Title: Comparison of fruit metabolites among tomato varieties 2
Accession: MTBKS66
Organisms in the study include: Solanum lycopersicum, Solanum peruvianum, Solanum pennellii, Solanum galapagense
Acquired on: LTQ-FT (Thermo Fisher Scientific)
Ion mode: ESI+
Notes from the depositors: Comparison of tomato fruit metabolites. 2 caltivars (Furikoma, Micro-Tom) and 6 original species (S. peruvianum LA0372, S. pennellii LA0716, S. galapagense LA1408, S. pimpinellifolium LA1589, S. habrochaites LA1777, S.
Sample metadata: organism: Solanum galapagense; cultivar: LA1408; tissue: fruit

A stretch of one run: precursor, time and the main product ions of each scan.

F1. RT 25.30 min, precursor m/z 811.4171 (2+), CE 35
strong (>30%): 680.2266 736.9214
medium (5-30%): 666.1605 681.0221 722.7792 788.5387 793.4890 1066.4016 1165.5193 1222.4800

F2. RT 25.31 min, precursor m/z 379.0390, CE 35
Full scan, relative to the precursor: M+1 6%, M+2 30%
strong (>30%): 309.9727 310.9666

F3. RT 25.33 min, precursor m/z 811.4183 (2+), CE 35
strong (>30%): 680.3387 736.8177
medium (5-30%): 666.0982 723.2385 737.5616 788.5097 794.1245 1164.5212 1165.5159 1222.5549

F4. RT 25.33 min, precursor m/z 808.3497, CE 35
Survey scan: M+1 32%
strong (>30%): 614.3649 646.2452 758.2473 776.2178 790.1583
medium (5-30%): 613.4730 645.3867 685.0283 748.3605 780.3917

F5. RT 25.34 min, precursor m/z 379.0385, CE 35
strong (>30%): 310.0234 310.9831

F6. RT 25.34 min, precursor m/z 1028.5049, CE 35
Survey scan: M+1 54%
strong (>30%): 392.2957 410.4372 435.2576 572.4590
medium (5-30%): 363.3126 387.4236 417.3088 554.7351 571.8381 734.4915

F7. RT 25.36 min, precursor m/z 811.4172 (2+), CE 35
strong (>30%): 680.1849 736.7545 737.4844
medium (5-30%): 666.2911 681.0380 723.0333 788.3275 789.0305 1165.4823 1222.5492

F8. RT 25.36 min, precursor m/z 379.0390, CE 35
strong (>30%): 310.9465
medium (5-30%): 309.9865

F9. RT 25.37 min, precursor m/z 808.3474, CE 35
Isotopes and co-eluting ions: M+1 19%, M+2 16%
strong (>30%): 646.1761 758.1476 776.1625 790.2974
medium (5-30%): 614.1943 722.2753 754.3005 772.1070 780.5206 789.6929

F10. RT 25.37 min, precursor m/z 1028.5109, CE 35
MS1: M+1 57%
strong (>30%): 392.3044 410.3433 417.3881 435.2048 572.4488
medium (5-30%): 381.2938 399.4041 734.3424 894.8052 984.7057

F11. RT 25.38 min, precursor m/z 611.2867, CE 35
strong (>30%): 397.2189 398.2153 399.2305 449.2181 450.2136 579.3521
medium (5-30%): 195.1117 367.3668 438.2073 448.2236

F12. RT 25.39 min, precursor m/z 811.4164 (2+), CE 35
strong (>30%): 680.2609 736.8116
medium (5-30%): 666.4680 680.9703 722.7881 737.5333 788.3834 793.5462 1165.5222 1166.6189

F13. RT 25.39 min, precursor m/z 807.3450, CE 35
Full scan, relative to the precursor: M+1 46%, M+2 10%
strong (>30%): 613.0997 645.1844 757.1878 775.1613 789.2520
medium (5-30%): 684.1373 743.3759 753.2256 771.2888 788.6064

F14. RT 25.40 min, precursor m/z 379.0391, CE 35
strong (>30%): 310.9769
medium (5-30%): 309.9827

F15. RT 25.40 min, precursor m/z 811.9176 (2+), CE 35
strong (>30%): 680.3423 681.0627 736.6571 737.3561
medium (5-30%): 666.9852 723.5055 738.0995 788.9778 1165.5916 1166.5615

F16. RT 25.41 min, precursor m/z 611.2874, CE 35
strong (>30%): 397.2296 398.2600 399.2816 449.2643 450.2093 579.3361
medium (5-30%): 195.1213 366.3361 370.1915 448.2574

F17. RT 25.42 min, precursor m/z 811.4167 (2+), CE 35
strong (>30%): 680.5771 736.9839
medium (5-30%): 666.2318 679.9305 723.0351 788.4514 793.9987 1164.6593 1165.5829 1222.5746

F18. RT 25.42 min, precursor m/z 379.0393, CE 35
strong (>30%): 309.9890 310.9666

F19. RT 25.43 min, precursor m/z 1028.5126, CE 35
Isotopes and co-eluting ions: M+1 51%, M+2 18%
strong (>30%): 410.2884 417.2719 435.1356 572.3423
medium (5-30%): 295.0934 311.2536 369.2024 374.2266 392.3165 399.2749

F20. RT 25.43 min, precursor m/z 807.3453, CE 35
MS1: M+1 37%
strong (>30%): 613.1782 645.2189 757.2669 775.0899 789.2960
medium (5-30%): 684.2710 725.2258 753.1815 771.1793 788.5484

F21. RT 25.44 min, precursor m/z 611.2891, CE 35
strong (>30%): 397.2120 398.2360 399.2975 449.2298 450.2332 579.2853
medium (5-30%): 195.1838 367.2168 437.2582 448.1869

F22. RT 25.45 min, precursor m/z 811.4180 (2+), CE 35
strong (>30%): 680.2512 736.8561 737.5280
medium (5-30%): 666.2237 680.9875 723.0120 788.5645 793.6962 1164.6289 1165.5820

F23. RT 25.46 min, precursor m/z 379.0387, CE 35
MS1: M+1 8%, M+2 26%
strong (>30%): 310.9669
medium (5-30%): 309.9931

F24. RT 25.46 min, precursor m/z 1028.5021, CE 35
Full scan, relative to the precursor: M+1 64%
strong (>30%): 410.3822 435.3072 572.1997
medium (5-30%): 325.1027 363.1526 387.1679 392.2889 417.3109 542.2534 967.4680

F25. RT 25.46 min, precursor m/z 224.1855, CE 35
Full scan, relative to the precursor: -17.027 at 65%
strong (>30%): 207.1562 208.0821
medium (5-30%): 183.0044 196.0388 206.2005
weak (<5%): 160.9580 164.9790 189.0231 215.2420

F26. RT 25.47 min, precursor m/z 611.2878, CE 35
strong (>30%): 397.1824 398.3011 399.2691 449.2336 450.2475 579.3602
medium (5-30%): 195.1338 366.1882 438.2365 448.3232

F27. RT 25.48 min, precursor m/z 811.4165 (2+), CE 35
strong (>30%): 680.2538 736.8857
medium (5-30%): 666.3091 680.9970 722.8558 788.3049 788.9349 793.5825 1164.5687 1165.5305

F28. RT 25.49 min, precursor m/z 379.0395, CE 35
strong (>30%): 310.0140 310.9654

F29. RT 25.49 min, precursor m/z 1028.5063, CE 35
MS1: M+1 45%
strong (>30%): 410.3001 435.1987
medium (5-30%): 309.2860 392.4514 399.4341 405.3098 417.4423 572.4211 734.6372 860.5712

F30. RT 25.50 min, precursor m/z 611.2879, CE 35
strong (>30%): 397.2574 398.2733 399.3494 449.2434 450.2205 579.2746
medium (5-30%): 195.1457 367.2260 438.2589 448.2274

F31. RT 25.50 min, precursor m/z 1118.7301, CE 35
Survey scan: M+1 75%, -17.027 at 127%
strong (>30%): 646.3974 779.7256 827.1993 986.9967
medium (5-30%): 926.2729 942.0398 1008.7379 1099.8546

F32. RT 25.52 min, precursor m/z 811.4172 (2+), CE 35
strong (>30%): 680.3962 736.8145
medium (5-30%): 666.3521 722.7836 737.5349 788.5013 794.0941 1164.5854 1165.5175 1222.5397

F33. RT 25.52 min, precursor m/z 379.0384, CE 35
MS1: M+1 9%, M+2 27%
strong (>30%): 310.0794 310.9482

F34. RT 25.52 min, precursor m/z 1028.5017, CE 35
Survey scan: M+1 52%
strong (>30%): 392.2719 410.4133 435.2743
medium (5-30%): 293.0527 381.2656 399.2165 400.9841 405.3167 417.3675 572.4647

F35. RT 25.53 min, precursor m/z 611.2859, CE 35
strong (>30%): 397.2662 398.2929 399.2810 449.2556 450.2280 579.3519
medium (5-30%): 195.1242 367.2335 438.3248 448.2845

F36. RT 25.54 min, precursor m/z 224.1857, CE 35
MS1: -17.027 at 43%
strong (>30%): 182.9213 207.1366
medium (5-30%): 196.1063 206.2097 208.1135 215.2006
weak (<5%): 178.0402 193.2401 197.0325

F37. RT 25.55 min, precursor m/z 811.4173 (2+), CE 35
strong (>30%): 680.5029 736.9044
medium (5-30%): 666.1656 679.9011 722.8252 728.0596 788.5396 1164.6052 1165.5029 1222.5542

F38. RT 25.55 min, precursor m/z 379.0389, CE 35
strong (>30%): 309.9757 310.9876

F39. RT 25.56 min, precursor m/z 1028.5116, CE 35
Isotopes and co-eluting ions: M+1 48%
strong (>30%): 410.4362 435.2515 572.4122
medium (5-30%): 295.0863 392.2903 399.2116 417.3735 866.4426 896.4186 984.4211

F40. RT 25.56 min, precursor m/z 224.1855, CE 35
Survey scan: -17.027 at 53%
strong (>30%): 183.0127 207.0985
medium (5-30%): 178.1645 208.0692

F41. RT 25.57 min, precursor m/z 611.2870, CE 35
strong (>30%): 397.2395 398.2192 399.1766 449.2344 450.2984 579.2183
medium (5-30%): 370.1937 437.1578 438.2957 448.1512

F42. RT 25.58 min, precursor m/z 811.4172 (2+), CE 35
strong (>30%): 680.2426 736.8061 737.4636
medium (5-30%): 666.4908 681.0601 722.9423 788.4769 1164.5731 1165.5338 1222.6134

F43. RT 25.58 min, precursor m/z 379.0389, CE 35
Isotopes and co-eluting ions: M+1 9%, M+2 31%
strong (>30%): 309.9642 310.9775

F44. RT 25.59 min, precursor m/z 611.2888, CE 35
strong (>30%): 397.2483 398.3239 399.2721 449.2274 450.2534 579.2856
medium (5-30%): 195.1628 196.0941 367.1731 448.2552

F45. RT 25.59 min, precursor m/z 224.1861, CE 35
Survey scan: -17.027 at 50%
strong (>30%): 183.0353 207.1198 208.0136
medium (5-30%): 178.0166 182.1570
weak (<5%): 179.0264 181.0280 193.0283 196.1418 210.1362

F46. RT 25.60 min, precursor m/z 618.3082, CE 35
strong (>30%): 308.1813
medium (5-30%): 179.0749

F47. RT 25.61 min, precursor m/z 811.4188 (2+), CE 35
strong (>30%): 680.5430 736.9134
medium (5-30%): 666.5342 679.8916 722.9594 788.4561 793.6112 1066.4458 1165.5609 1222.5251

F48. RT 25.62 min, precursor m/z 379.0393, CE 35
strong (>30%): 309.9683 310.9456

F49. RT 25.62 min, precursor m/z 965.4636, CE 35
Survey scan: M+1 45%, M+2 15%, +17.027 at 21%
strong (>30%): 738.7577 803.3569 947.1019
medium (5-30%): 460.9690 486.3529 490.2509 557.2855 759.2416 883.8406
weak (<5%): 636.6522

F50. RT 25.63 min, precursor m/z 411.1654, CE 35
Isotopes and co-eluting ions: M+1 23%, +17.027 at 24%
strong (>30%): 273.1546 342.9449 393.2076
medium (5-30%): 146.9498 159.0257 163.0762 256.2268 274.2917 300.7856 342.0630

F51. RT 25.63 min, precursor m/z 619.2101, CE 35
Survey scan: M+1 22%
strong (>30%): 308.1042
medium (5-30%): 179.0903 294.9058 309.1295 471.2811
weak (<5%): 233.0660

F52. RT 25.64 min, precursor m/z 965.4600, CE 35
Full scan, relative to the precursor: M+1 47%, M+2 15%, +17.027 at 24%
strong (>30%): 456.2189 508.3388 803.3776 877.1967 917.2145 918.0394 927.1263 947.4705
medium (5-30%): 516.6721 933.0829

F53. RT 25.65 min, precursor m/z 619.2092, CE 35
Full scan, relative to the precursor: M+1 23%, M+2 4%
strong (>30%): 308.0692
medium (5-30%): 233.0820 294.9093 309.2285 311.1459 456.5599 471.2584
weak (<5%): 179.0145 324.8845 601.4178

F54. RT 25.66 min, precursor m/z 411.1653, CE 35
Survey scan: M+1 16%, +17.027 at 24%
strong (>30%): 273.2724 342.9117 393.1591
medium (5-30%): 274.3069 317.1346 369.2791 379.0670 383.1327 392.4497 399.3016

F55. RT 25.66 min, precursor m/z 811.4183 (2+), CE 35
strong (>30%): 680.3383 736.9320
medium (5-30%): 666.2485 722.9626 788.4417 793.9380 1066.4812 1164.4802 1165.5481 1222.4473

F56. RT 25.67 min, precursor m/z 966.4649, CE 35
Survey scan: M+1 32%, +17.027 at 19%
strong (>30%): 439.8760 549.4306 749.3023 786.3211 804.2844 922.5508 930.1085 948.3455
medium (5-30%): 592.5557 900.2622

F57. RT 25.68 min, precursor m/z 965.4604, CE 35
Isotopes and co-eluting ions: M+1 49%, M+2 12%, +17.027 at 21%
strong (>30%): 570.3235 657.1581 732.7636 880.9655 929.2275 947.4359
medium (5-30%): 802.7251 874.6761 877.8303 937.5414

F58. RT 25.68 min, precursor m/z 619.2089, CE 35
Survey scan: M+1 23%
strong (>30%): 308.1273
medium (5-30%): 179.1005 294.8732 309.1562 311.1577 456.6652 471.2602
weak (<5%): 215.1551 233.0320 600.3784

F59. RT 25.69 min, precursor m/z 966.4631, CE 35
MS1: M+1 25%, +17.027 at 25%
strong (>30%): 948.2927
medium (5-30%): 336.1167 576.2587 591.1114 593.5249 658.3714 744.0212 746.0543 803.8228 930.2391

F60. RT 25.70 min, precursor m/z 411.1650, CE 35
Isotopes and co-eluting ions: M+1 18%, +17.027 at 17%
strong (>30%): 255.2352 273.3149 274.2187 325.8846 342.9983 374.3578 379.2193 392.2630 393.3101 399.9662
